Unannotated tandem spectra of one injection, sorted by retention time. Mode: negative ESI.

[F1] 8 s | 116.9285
100.9273;100, 116.9294;62

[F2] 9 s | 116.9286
100.9251;48, 116.9294;100

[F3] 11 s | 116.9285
100.9263;90, 116.9282;100

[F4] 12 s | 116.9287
100.9255;100, 116.9278;80

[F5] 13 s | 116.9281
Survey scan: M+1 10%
100.9249;88, 116.9276;100

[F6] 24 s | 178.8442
100.9260;10, 178.8443;100

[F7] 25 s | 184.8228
184.8171;67, 184.8242;100

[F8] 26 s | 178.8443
124.8683;9, 178.8441;100

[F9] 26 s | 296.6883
170.8427;88, 224.8052;74, 296.6854;100

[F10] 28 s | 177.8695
158.9485;44, 160.8425;100, 160.9444;32

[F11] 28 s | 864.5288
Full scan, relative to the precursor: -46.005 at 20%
180.8266;21, 272.8252;24, 274.8223;39, 276.8215;22, 369.7809;18, 371.7765;19, 375.7696;27, 378.7323;16, 468.7238;22, 470.7267;55, 472.7209;36, 473.6866;29, 474.7246;21, 567.6780;32, 569.6780;100, 570.6352;30, 571.6730;67, 572.6323;90, 573.6729;16, 574.6317;27, 666.6255;26, 671.5832;16

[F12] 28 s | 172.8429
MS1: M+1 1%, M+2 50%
128.7565;7, 128.8933;39, 172.8434;100

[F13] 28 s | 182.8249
100.9287;5, 182.8249;100

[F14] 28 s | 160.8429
160.8449;100

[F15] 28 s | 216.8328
170.8450;42, 172.8429;100, 174.8409;48

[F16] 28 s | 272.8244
158.8443;100

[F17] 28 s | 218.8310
172.8430;100, 174.8410;59

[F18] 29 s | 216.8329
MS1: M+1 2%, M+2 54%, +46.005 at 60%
172.8432;100, 174.8410;8

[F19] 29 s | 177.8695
160.8425;100

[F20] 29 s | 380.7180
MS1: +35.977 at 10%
126.9057;62, 172.8439;9, 180.8269;33, 182.8254;100, 184.8235;70, 196.8900;9, 198.8027;5, 198.8852;11, 244.8258;5, 282.7365;5, 284.7332;5, 380.7149;12

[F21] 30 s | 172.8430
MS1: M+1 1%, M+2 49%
128.8931;85, 172.8432;100

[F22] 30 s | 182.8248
182.8255;100

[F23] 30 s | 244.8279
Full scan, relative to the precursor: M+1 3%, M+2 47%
172.8431;100, 174.8419;8, 182.8271;7

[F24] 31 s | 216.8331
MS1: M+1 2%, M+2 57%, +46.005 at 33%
172.8431;100, 174.8409;7

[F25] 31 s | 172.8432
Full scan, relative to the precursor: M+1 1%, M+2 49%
128.8934;58, 172.8430;100

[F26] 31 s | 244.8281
126.9053;28, 170.8448;22, 172.8430;100, 174.8418;40, 228.8350;7, 242.7903;20

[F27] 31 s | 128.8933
126.9044;100

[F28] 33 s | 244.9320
126.9056;100, 172.8435;94

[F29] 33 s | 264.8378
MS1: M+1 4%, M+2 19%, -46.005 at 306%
126.9050;100, 220.8296;64

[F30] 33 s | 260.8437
105.0163;14, 126.9053;100, 150.9318;33, 151.9253;43, 153.9216;14, 170.8452;24, 179.9200;40, 180.9247;21, 218.8316;60, 260.8430;17

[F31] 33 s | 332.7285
126.9050;100, 332.7277;31

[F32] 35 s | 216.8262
172.8429;100, 174.8410;9

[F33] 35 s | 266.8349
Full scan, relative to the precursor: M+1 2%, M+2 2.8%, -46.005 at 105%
126.9055;100, 182.8237;65

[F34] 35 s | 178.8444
100.9263;5, 178.8448;100

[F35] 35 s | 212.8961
170.8454;100

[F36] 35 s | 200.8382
118.9142;100

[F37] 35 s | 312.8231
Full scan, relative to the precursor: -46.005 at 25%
126.9046;100, 172.8447;5, 208.9330;5

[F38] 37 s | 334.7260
126.9046;100, 256.8427;7, 334.7244;19

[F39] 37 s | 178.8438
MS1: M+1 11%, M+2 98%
178.8444;100

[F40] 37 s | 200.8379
120.9132;100

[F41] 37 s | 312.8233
126.9053;100

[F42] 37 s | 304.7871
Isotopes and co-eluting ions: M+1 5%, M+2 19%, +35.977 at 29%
100.9604;15, 126.9046;31, 142.9553;26, 195.8748;65, 197.8772;14, 223.8700;100

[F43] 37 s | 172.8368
128.8941;100

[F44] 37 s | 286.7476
286.7400;100

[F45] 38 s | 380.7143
126.9053;100, 380.7144;11

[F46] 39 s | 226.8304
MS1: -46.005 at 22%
100.9272;14, 226.8292;100

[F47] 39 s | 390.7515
126.9051;100

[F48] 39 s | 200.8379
200.8335;100

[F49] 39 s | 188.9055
126.9049;100

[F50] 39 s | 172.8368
170.8444;100

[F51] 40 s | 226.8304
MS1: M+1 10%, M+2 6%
126.9051;24, 226.8313;100

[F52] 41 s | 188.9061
126.9051;100

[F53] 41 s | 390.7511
126.9048;100

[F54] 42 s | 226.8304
100.9287;13, 126.9047;16, 183.1391;8, 226.8310;100

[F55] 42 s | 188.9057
126.9051;100

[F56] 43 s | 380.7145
126.9053;100, 380.7135;11

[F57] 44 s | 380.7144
126.9051;100, 380.7146;13

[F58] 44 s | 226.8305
100.9269;16, 126.9040;14, 226.8312;100

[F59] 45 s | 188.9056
126.9049;100

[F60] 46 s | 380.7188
126.9051;100, 380.7137;13

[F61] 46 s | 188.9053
126.9052;100

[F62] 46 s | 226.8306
126.9038;33, 226.8304;100

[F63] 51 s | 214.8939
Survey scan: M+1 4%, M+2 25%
170.8443;100

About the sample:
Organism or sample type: Asparagopsis taxiformis
MS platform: Bruker timsTOF
Time: Summer
Material: gametophyte thalli
Sampling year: 2022
Run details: temp: 29; sample source: sample
Dataset: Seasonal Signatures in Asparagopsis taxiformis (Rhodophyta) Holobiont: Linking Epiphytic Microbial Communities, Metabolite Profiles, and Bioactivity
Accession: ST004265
